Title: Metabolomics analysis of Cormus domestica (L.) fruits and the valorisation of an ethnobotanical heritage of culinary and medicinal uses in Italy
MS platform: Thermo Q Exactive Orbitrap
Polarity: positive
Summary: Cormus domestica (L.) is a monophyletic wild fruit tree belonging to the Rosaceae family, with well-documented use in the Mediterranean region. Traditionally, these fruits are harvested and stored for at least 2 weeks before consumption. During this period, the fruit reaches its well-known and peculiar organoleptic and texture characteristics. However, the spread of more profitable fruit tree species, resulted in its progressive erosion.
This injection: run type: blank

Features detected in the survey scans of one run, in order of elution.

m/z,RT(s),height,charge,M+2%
569.5259,771,9.4e5,-,-
304.8941,771,7.8e5,-,-
169.0829,771,6.5e5,-,-
236.9065,772,7.9e5,-,-
181.0325,772,4.7e5,-,-
118.0860,772,4.4e5,-,-
227.0752,772,4.3e5,-,-
116.9900,772,5.5e5,-,-
217.0468,772,4.9e5,-,-
197.0104,772,4.5e5,-,-
133.0022,773,7.6e5,-,-
133.0394,773,5.4e5,-,-
173.0211,773,9.5e5,-,-
157.0467,773,7.3e5,-,-
223.0935,773,7.1e5,-,-
140.0060,773,4.5e5,-,-
201.1093,774,2.6e6,-,-
129.0300,774,2.3e6,-,-
253.1406,774,1.7e6,-,-
305.2641,774,1.5e6,-,-
139.0363,774,9.0e5,-,-
321.2396,774,7.7e5,-,-
155.0315,774,7.3e5,-,-
155.1038,774,6.7e5,-,-
293.2085,774,6.6e5,-,-
194.1145,774,6.2e5,-,-
165.0881,774,6.1e5,-,-
228.2318,774,5.4e5,-,-
143.0701,774,5.0e5,-,-
167.0671,774,6.5e5,-,-
139.0068,774,4.6e5,-,-
587.5479,774,6.1e5,-,-
298.1998,774,4.3e5,-,-
168.9955,774,1.9e6,-,-
120.1017,774,1.0e6,-,-
795.6462,774,7.0e5,-,-
141.0908,774,5.5e5,-,-
341.2659,774,4.8e5,-,-
186.1178,775,6.0e5,-,-
107.0370,775,5.7e5,-,-
331.2161,775,4.7e5,-,-
289.9250,775,4.6e5,-,-
178.9834,775,4.5e5,-,-
345.9825,775,1.8e6,-,-
161.0562,775,8.7e5,-,-
349.1828,775,5.9e5,-,-
123.0551,775,5.8e5,-,-
267.1198,775,5.3e5,-,-
235.9096,775,4.6e5,-,-
492.8835,775,1.6e6,-,-
170.9573,775,8.2e5,-,-
353.1449,775,8.0e5,-,-
278.8928,775,5.4e5,-,-
104.0704,775,5.0e5,-,-
388.3416,776,4.6e5,-,-
159.1569,776,4.5e5,-,-
197.0781,776,1.2e6,-,-
193.1309,776,4.5e5,-,-
223.1298,776,6.4e5,-,-
211.1298,776,4.8e5,-,-
167.0310,776,4.6e5,-,-
380.8751,777,1.3e6,-,-
302.2449,777,7.2e5,-,-
801.6926,777,6.0e5,-,-
198.1274,777,5.5e5,-,-
203.0524,777,5.3e5,-,-
252.9604,777,5.1e5,-,-
413.3228,777,4.7e5,-,-
162.9914,777,1.9e6,-,-
173.0223,777,9.6e5,-,-
133.0396,777,6.2e5,-,-
181.0830,777,1.4e6,-,-
133.0302,777,6.1e5,-,-
139.0632,777,5.6e5,-,-
239.1249,778,1.8e6,-,-
341.1566,778,1.0e6,-,-
448.8622,778,9.9e5,-,-
100.1119,778,6.0e5,-,-
450.8593,778,5.9e5,-,-
185.0779,778,4.8e5,-,-
140.0316,778,4.3e5,-,-
457.3491,778,4.3e5,-,-
166.0612,778,3.1e6,1,-
141.0883,778,1.4e6,-,-
242.9251,778,6.6e5,-,-
554.8539,778,4.9e5,-,-
173.0208,778,1.1e6,-,-
139.0727,778,9.2e5,-,-
133.0291,778,6.9e5,-,-
76.0472,778,4.9e5,-,-
155.0675,779,5.2e5,-,-
140.0679,779,5.0e5,-,-
134.0377,779,3.0e6,-,-
151.0813,779,1.2e6,-,-
187.0440,779,5.2e5,-,-
510.8329,779,4.5e5,-,-
383.2034,779,1.3e6,-,-
135.0384,779,1.2e6,-,-
486.8664,779,7.8e5,-,-
133.0393,779,5.7e5,-,-
123.0414,779,4.4e5,-,-
137.0656,780,3.1e6,-,-
418.8792,780,9.7e5,-,-
531.3858,780,4.6e5,-,-
350.8918,780,1.6e6,-,-
165.9876,780,5.9e5,-,-
143.0355,780,9.3e5,-,-
314.9307,780,7.6e5,-,-
591.4949,781,2.1e6,1,-
180.0333,781,7.3e5,-,-
262.9922,781,5.9e5,-,-
255.1198,781,5.7e5,-,-
106.0403,781,5.5e5,-,-
285.1669,781,5.1e5,-,-
384.8709,781,4.9e5,-,-
227.0752,781,4.9e5,-,-
442.3003,781,4.8e5,-,-
378.8538,781,4.5e5,-,-
246.8976,781,2.2e6,-,-
282.9045,781,1.9e6,-,-
214.9170,781,9.9e5,-,-
442.8454,781,9.0e5,-,-
111.0203,781,4.7e5,-,-
119.0187,781,3.1e6,-,-
161.0292,781,3.0e6,-,-
374.8582,781,1.5e6,-,-
376.8550,781,8.0e5,-,-
132.1016,781,4.4e5,-,-
195.0173,782,2.2e6,-,-
119.0551,782,1.9e6,-,-
248.8964,782,1.5e6,-,-
187.0076,782,6.5e5,-,-
171.0153,782,6.0e5,-,-
147.0500,782,5.7e5,-,-
141.0908,782,4.6e5,-,-
145.9540,782,3.1e6,-,-
278.9697,782,2.7e6,-,-
306.8710,782,2.6e6,-,-
308.8680,782,1.6e6,-,-
144.0323,782,1.4e6,-,-
159.0156,782,1.2e6,-,-
294.9043,782,1.0e6,-,-
186.0070,782,6.7e5,-,-
205.0856,782,5.2e5,-,-
151.0077,782,2.9e6,-,-
182.0411,782,2.1e6,-,-
163.0274,782,2.0e6,-,-
102.0089,782,1.2e6,-,-
338.8983,782,1.1e6,-,-
136.0041,782,5.9e5,-,-
107.0013,782,4.9e5,-,-
143.9965,783,2.3e6,-,-
292.9074,783,1.2e6,-,-
178.9834,783,1.1e6,-,-
310.8667,783,1.1e6,-,-
313.2732,783,7.0e5,-,-
110.0084,783,6.2e5,-,-
543.4737,783,6.1e5,-,-
108.9760,783,5.5e5,-,-
153.0429,783,2.1e6,-,-
279.9103,783,1.4e6,-,-
135.9996,783,1.1e6,-,-
264.9540,783,7.3e5,-,-
176.0287,783,5.9e5,-,-
100.9581,783,3.1e6,-,-
190.0382,783,2.9e6,-,-
176.0225,783,2.3e6,-,-
209.0329,783,2.1e6,-,-
174.0608,783,1.6e6,-,-
235.0848,783,1.5e6,-,-
136.0354,783,7.3e5,-,-
191.0228,784,1.7e6,-,-
324.2164,784,1.4e6,-,-
141.1384,784,1.1e6,-,-
705.5817,784,7.6e5,-,-
195.9909,784,6.6e5,-,-
240.8803,784,2.2e6,-,-
178.9103,784,2.1e6,-,-
139.9878,784,1.6e6,-,-
203.0586,784,1.4e6,-,-
185.0311,784,1.3e6,-,-
430.8260,784,1.2e6,-,-
157.0017,784,1.2e6,-,-
113.9765,784,8.8e5,-,-
458.8567,784,7.5e5,-,-
254.9324,784,6.9e5,-,-
208.9395,784,3.1e6,-,-
190.9892,784,3.0e6,-,-
176.9134,784,2.6e6,-,-
184.9951,784,2.5e6,-,-
290.9175,784,1.6e6,-,-
138.9892,784,1.2e6,-,-
288.9557,784,1.1e6,-,-
178.9818,784,1.1e6,-,-
196.0134,784,1.1e6,-,-
281.9072,784,1.0e6,-,-
462.7919,784,9.2e5,-,-
200.0140,784,9.1e5,-,-
370.9234,784,7.6e5,-,-
330.8374,784,7.0e5,-,-
